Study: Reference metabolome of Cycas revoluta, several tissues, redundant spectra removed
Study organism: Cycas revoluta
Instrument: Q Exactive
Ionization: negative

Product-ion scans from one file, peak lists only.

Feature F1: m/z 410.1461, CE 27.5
61.9883 = 100

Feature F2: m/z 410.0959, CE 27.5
118.8997 = 100
99.9258 = 82
410.0965 = 62
135.9024 = 24
374.1202 = 14
116.9286 = 14
115.9209 = 12
134.8946 = 8
292.2007 = 5
291.1972 = 4

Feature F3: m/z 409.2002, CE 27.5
59.0140 = 100
373.2605 = 93
61.9884 = 35
211.1347 = 33
95.0380 = 23
99.9728 = 20
165.8642 = 20

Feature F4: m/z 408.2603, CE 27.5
61.9883 = 100
59.0138 = 6

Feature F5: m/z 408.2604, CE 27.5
61.9883 = 100

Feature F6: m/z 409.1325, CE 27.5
116.9285 = 100
115.9207 = 56
99.9258 = 47
409.1331 = 33
373.1125 = 10
391.1228 = 8
100.9335 = 6
98.9559 = 5
99.0089 = 5

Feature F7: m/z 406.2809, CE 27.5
61.9883 = 100

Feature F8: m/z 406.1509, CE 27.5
61.9883 = 100

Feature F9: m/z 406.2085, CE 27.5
61.9884 = 100

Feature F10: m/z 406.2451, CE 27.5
61.9883 = 100

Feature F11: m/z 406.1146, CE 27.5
61.9883 = 100

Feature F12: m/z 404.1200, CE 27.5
61.9883 = 100

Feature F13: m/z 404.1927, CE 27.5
61.9883 = 100
59.0138 = 6

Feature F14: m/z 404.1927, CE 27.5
61.9883 = 100

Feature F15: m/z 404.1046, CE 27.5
61.9883 = 100

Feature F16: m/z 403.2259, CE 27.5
59.0138 = 100

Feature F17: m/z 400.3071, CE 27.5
306.2117 = 100
309.9551 = 93
341.9802 = 91
213.0284 = 89
59.0141 = 84
160.1655 = 77
65.9402 = 77

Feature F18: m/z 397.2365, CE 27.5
59.0139 = 100
61.9883 = 25
157.8114 = 20
160.8058 = 17
383.9253 = 16
68.0997 = 16
108.8605 = 15
246.7742 = 15

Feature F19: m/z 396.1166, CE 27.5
118.8997 = 100
99.9258 = 72
396.1169 = 41
135.9025 = 20
115.9207 = 15
116.9287 = 13
360.1389 = 10
134.8949 = 7
277.2189 = 5
150.8894 = 5

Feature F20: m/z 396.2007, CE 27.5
61.9883 = 100
84.0091 = 15
82.9542 = 9
311.2233 = 8
396.2015 = 8

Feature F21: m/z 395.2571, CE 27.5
59.0139 = 100
61.9884 = 40
233.0177 = 24
242.1597 = 23
76.9552 = 21
207.1692 = 21
59.0400 = 19
56.0570 = 16

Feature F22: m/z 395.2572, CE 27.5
59.0139 = 100
359.1520 = 38
173.0613 = 32
211.1355 = 27
61.9884 = 23
143.0498 = 20
191.0710 = 20

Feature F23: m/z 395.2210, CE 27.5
59.0139 = 100
61.9885 = 21
359.1517 = 20
245.0817 = 12
149.0624 = 12
297.9333 = 12
356.7593 = 11
88.8975 = 10

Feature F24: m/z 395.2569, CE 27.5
61.9883 = 100
59.0139 = 10

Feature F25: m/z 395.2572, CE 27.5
59.0139 = 100
359.1311 = 87
61.9884 = 71
297.1538 = 66
85.0660 = 64
336.2523 = 57
321.0333 = 56
92.1073 = 52
63.0596 = 44
62.0603 = 41

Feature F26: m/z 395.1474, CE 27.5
313.1451 = 100
122.0374 = 16
80.9168 = 12
177.0923 = 10
335.1275 = 9
175.0766 = 8
136.0528 = 7
149.0609 = 7
123.0453 = 5
59.0138 = 4
176.0841 = 4
190.0642 = 4

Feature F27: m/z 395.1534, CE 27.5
115.9208 = 100
100.9335 = 8

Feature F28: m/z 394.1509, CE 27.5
61.9883 = 100

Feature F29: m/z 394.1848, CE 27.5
61.9883 = 100
84.0091 = 9
309.2079 = 6
82.9541 = 5
394.1855 = 4

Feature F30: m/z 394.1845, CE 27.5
61.9883 = 100
59.0140 = 4
84.0093 = 4

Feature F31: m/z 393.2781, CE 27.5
92.8855 = 100
333.2455 = 98
100.9082 = 96
80.9718 = 95
80.1151 = 92
63.9597 = 72

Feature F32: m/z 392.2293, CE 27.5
61.9883 = 100

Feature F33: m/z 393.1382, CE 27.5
115.9208 = 100
100.9336 = 9

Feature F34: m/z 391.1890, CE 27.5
59.0138 = 100
61.9884 = 98
294.1110 = 90
78.9592 = 45
355.2469 = 33
211.1339 = 28
234.0900 = 24
267.2735 = 22
122.0747 = 21
63.8842 = 19

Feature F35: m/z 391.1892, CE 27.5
61.9883 = 100
78.9589 = 53
294.1124 = 13
59.0138 = 11
96.9697 = 9
88.9880 = 9
352.8377 = 9
248.9868 = 8
65.0033 = 7
85.9266 = 5

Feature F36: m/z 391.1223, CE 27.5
116.9286 = 100
99.9258 = 57
391.1226 = 50
115.9208 = 34
373.1123 = 4

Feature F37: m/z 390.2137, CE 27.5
61.9883 = 100

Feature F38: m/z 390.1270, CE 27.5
99.9258 = 100
354.1508 = 90
118.8997 = 75
116.9284 = 30
135.9025 = 28
115.9208 = 23
390.1275 = 22
134.8948 = 22
370.1467 = 16
271.2277 = 7
336.1403 = 6
272.2315 = 5

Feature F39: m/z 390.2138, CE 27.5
61.9883 = 100

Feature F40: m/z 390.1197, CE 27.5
61.9883 = 100

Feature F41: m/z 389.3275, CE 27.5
59.0139 = 100

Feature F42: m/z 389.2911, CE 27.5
59.0138 = 100

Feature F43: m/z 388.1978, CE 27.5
61.9883 = 100

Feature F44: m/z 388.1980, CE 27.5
61.9883 = 100

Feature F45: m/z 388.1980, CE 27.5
61.9883 = 100

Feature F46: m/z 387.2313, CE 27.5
59.0140 = 100
141.0169 = 31
92.1085 = 19
61.9885 = 16
235.8471 = 16
60.9025 = 13

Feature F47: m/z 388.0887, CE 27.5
61.9883 = 100

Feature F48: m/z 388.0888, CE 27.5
61.9883 = 100
87.0088 = 5

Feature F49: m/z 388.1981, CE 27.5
61.9883 = 100

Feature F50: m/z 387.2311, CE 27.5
59.0140 = 100
267.7956 = 51
350.0929 = 49
53.0025 = 33
53.0337 = 33

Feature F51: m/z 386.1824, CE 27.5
61.9883 = 100

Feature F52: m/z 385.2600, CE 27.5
59.0139 = 100

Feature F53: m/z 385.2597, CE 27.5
59.0138 = 100

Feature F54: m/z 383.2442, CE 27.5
59.0139 = 100

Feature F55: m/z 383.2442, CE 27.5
59.0138 = 100

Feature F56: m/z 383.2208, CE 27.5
301.2175 = 100
383.2209 = 27

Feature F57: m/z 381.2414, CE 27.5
59.0138 = 100
148.7566 = 28
104.8531 = 27
145.3551 = 24

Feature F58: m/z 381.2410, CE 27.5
253.7010 = 100
319.5083 = 92
323.9721 = 85
106.1480 = 85
73.5356 = 85
78.7630 = 84
104.6976 = 83
180.0211 = 78
319.5703 = 76
92.5690 = 74
74.8470 = 72

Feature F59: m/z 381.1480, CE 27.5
59.0138 = 100
211.1336 = 51
209.1197 = 34
61.9884 = 7
345.2300 = 5
96.9599 = 5
189.0979 = 5

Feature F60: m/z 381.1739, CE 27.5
116.9287 = 100
99.9258 = 58
381.1748 = 54
115.9209 = 32
